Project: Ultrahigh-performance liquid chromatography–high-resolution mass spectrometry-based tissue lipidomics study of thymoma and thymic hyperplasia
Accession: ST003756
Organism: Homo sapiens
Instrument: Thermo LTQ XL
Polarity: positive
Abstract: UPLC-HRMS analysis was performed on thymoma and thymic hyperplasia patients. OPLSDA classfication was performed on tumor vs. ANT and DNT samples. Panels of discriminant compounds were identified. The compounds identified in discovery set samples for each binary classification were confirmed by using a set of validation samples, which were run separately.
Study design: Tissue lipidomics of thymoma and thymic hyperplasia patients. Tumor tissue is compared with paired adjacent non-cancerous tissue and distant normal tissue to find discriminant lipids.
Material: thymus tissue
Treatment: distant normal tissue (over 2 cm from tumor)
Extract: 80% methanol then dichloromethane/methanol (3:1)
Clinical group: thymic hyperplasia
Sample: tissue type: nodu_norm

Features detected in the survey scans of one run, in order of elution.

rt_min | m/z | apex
1.12 | 655.633 | 7.0e3
1.12 | 603.542 | 3.6e3
1.14 | 568.426 | 2.6e4
1.14 | 452.393 | 1.3e4
1.14 | 811.050 | 8.0e3
1.14 | 209.154 | 5.1e3
1.14 | 226.180 | 3.9e3
1.14 | 811.550 | 3.4e3
1.14 | 230.248 | 2.8e3
1.15 | 551.586 | 2.6e4
1.15 | 354.409 | 1.7e4
1.15 | 398.435 | 1.5e4
1.15 | 583.413 | 6.8e3
1.15 | 434.323 | 5.9e3
1.15 | 504.232 | 5.2e3
1.15 | 282.263 | 4.9e3
1.15 | 404.313 | 4.7e3
1.15 | 846.673 | 4.7e3
1.15 | 584.422 | 4.5e3
1.15 | 270.244 | 3.8e3
1.15 | 551.424 | 3.6e3
1.15 | 434.359 | 2.8e3
1.15 | 384.376 | 2.6e3
1.15 | 283.290 | 2.6e3
1.17 | 366.232 | 4.2e4
1.17 | 524.370 | 1.5e4
1.17 | 631.524 | 8.6e3
1.17 | 767.685 | 7.2e3
1.17 | 438.240 | 6.3e3
1.17 | 788.534 | 6.2e3
1.17 | 410.245 | 6.1e3
1.17 | 227.212 | 5.9e3
1.17 | 679.518 | 5.1e3
1.17 | 258.279 | 4.7e3
1.17 | 651.523 | 4.7e3
1.17 | 386.359 | 4.0e3
1.17 | 785.504 | 3.8e3
1.17 | 144.081 | 3.2e3
1.17 | 599.409 | 3.2e3
1.17 | 236.168 | 3.1e3
1.17 | 140.889 | 2.9e3
1.17 | 372.347 | 2.6e3
1.17 | 174.055 | 2.5e3
1.19 | 458.305 | 3.0e4
1.19 | 352.394 | 2.5e4
1.19 | 665.576 | 1.9e4
1.19 | 549.408 | 1.9e4
1.19 | 585.532 | 1.6e4
1.19 | 647.502 | 1.5e4
1.19 | 408.368 | 1.4e4
1.19 | 472.356 | 1.1e4
1.19 | 320.235 | 7.4e3
1.19 | 273.290 | 7.1e3
1.19 | 928.773 | 6.7e3
1.19 | 744.511 | 6.6e3
1.19 | 429.356 | 5.5e3
1.19 | 766.522 | 5.2e3
1.19 | 966.045 | 4.5e3
1.19 | 847.677 | 4.2e3
1.19 | 430.310 | 3.8e3
1.19 | 398.362 | 3.4e3
1.19 | 693.570 | 3.2e3
1.19 | 618.271 | 3.1e3
1.19 | 241.514 | 2.9e3
1.20 | 917.785 | 3.8e4
1.20 | 623.529 | 2.3e4
1.20 | 105.042 | 1.6e4
1.20 | 532.227 | 1.6e4
1.20 | 386.326 | 1.5e4
1.20 | 444.362 | 1.4e4
1.20 | 173.133 | 9.3e3
1.20 | 227.165 | 9.1e3
1.20 | 398.247 | 7.3e3
1.20 | 567.419 | 7.0e3
1.20 | 482.324 | 6.3e3
1.20 | 534.436 | 5.7e3
1.20 | 912.798 | 5.1e3
1.20 | 769.665 | 5.0e3
1.20 | 452.292 | 4.6e3
1.20 | 161.107 | 4.5e3
1.20 | 200.145 | 4.2e3
1.20 | 814.503 | 3.4e3
1.20 | 919.751 | 2.6e3
1.20 | 466.235 | 2.6e3
1.20 | 789.536 | 2.5e3
1.22 | 282.272 | 2.2e4
1.22 | 412.378 | 1.9e4
1.22 | 688.368 | 1.6e4
1.22 | 282.269 | 1.2e4
1.22 | 424.282 | 1.0e4
1.22 | 563.521 | 8.0e3
1.22 | 367.235 | 7.4e3
1.22 | 682.518 | 6.3e3
1.22 | 308.295 | 6.1e3
1.22 | 282.265 | 6.0e3
1.22 | 282.295 | 5.9e3
1.22 | 564.534 | 5.8e3
1.22 | 667.597 | 5.5e3
1.22 | 563.510 | 5.2e3
1.22 | 282.300 | 4.8e3
1.22 | 137.046 | 4.6e3
1.22 | 707.623 | 3.8e3
1.22 | 504.475 | 3.5e3
1.22 | 434.218 | 3.4e3
1.22 | 1198.024 | 3.1e3
1.24 | 364.342 | 1.4e4
1.24 | 198.287 | 1.1e4
1.24 | 282.292 | 6.9e3
1.24 | 366.409 | 6.4e3
1.24 | 767.024 | 5.9e3
1.24 | 189.098 | 5.6e3
1.24 | 587.384 | 5.3e3
1.24 | 433.284 | 5.2e3
1.24 | 428.336 | 4.8e3
1.24 | 538.443 | 4.2e3
1.24 | 745.011 | 3.3e3
1.25 | 296.295 | 1.6e4
1.25 | 282.289 | 1.0e4
1.25 | 122.125 | 7.5e3
1.25 | 488.393 | 5.0e3
1.25 | 572.441 | 4.5e3
1.25 | 800.585 | 4.4e3
1.25 | 410.310 | 3.7e3
1.25 | 722.496 | 3.7e3
1.25 | 339.337 | 2.7e3
1.27 | 546.436 | 4.1e4
1.27 | 491.339 | 5.6e3
1.27 | 350.254 | 4.4e3
1.27 | 589.566 | 3.2e3
1.27 | 344.228 | 3.0e3
1.27 | 716.398 | 2.9e3
1.28 | 610.460 | 9.6e3
1.28 | 320.316 | 6.1e3
1.28 | 461.361 | 5.6e3
1.28 | 385.343 | 4.1e3
1.28 | 429.346 | 4.0e3
1.28 | 286.238 | 2.8e3
1.28 | 151.061 | 2.8e3
1.28 | 362.326 | 2.6e3
1.28 | 612.476 | 2.6e3
1.28 | 618.258 | 2.5e3
1.30 | 628.194 | 2.5e4
1.30 | 445.366 | 8.6e3
1.30 | 200.151 | 7.8e3
1.30 | 631.610 | 6.8e3
1.30 | 519.370 | 4.3e3
1.30 | 468.356 | 4.2e3
1.30 | 443.351 | 4.1e3
1.30 | 700.484 | 3.1e3
1.30 | 174.055 | 2.9e3
1.30 | 678.470 | 2.9e3
1.32 | 791.560 | 3.5e3
1.32 | 447.378 | 3.1e3
1.34 | 394.367 | 1.7e4
1.34 | 356.279 | 1.4e4
1.34 | 474.311 | 5.9e3
1.35 | 502.343 | 6.5e3
1.35 | 338.331 | 5.6e3
1.37 | 426.466 | 1.8e4
1.37 | 286.253 | 1.1e4
1.37 | 334.310 | 9.7e3
1.37 | 467.456 | 9.7e3
1.37 | 317.313 | 3.7e3
1.37 | 769.545 | 3.3e3
1.37 | 144.138 | 2.6e3
1.39 | 747.531 | 4.8e3
1.39 | 466.328 | 3.3e3
1.39 | 800.581 | 3.1e3
1.39 | 408.390 | 2.6e3
1.39 | 384.368 | 2.5e3
1.41 | 446.374 | 1.3e4
1.41 | 409.331 | 1.1e4
1.41 | 725.519 | 5.0e3
1.41 | 200.146 | 4.8e3
1.41 | 131.118 | 3.9e3
1.41 | 579.581 | 3.8e3
1.41 | 322.347 | 3.5e3
1.41 | 124.039 | 2.8e3
1.41 | 200.141 | 2.5e3
1.42 | 703.506 | 4.4e3
1.44 | 125.986 | 3.9e4
1.44 | 343.368 | 7.2e3
1.44 | 681.493 | 6.5e3
1.44 | 200.147 | 4.8e3
1.44 | 429.420 | 3.1e3
1.44 | 429.390 | 2.9e3
1.46 | 102.130 | 6.8e3
1.48 | 170.066 | 4.5e4
1.48 | 368.425 | 4.2e4
1.48 | 716.400 | 8.7e3
1.48 | 457.435 | 8.6e3
1.48 | 198.281 | 8.0e3
1.48 | 744.430 | 7.1e3
1.48 | 584.421 | 3.2e3
1.48 | 130.122 | 2.5e3
1.49 | 659.479 | 6.2e3
1.49 | 212.150 | 3.4e3
1.49 | 166.087 | 3.0e3
1.51 | 429.416 | 5.2e3
1.51 | 429.393 | 4.0e3
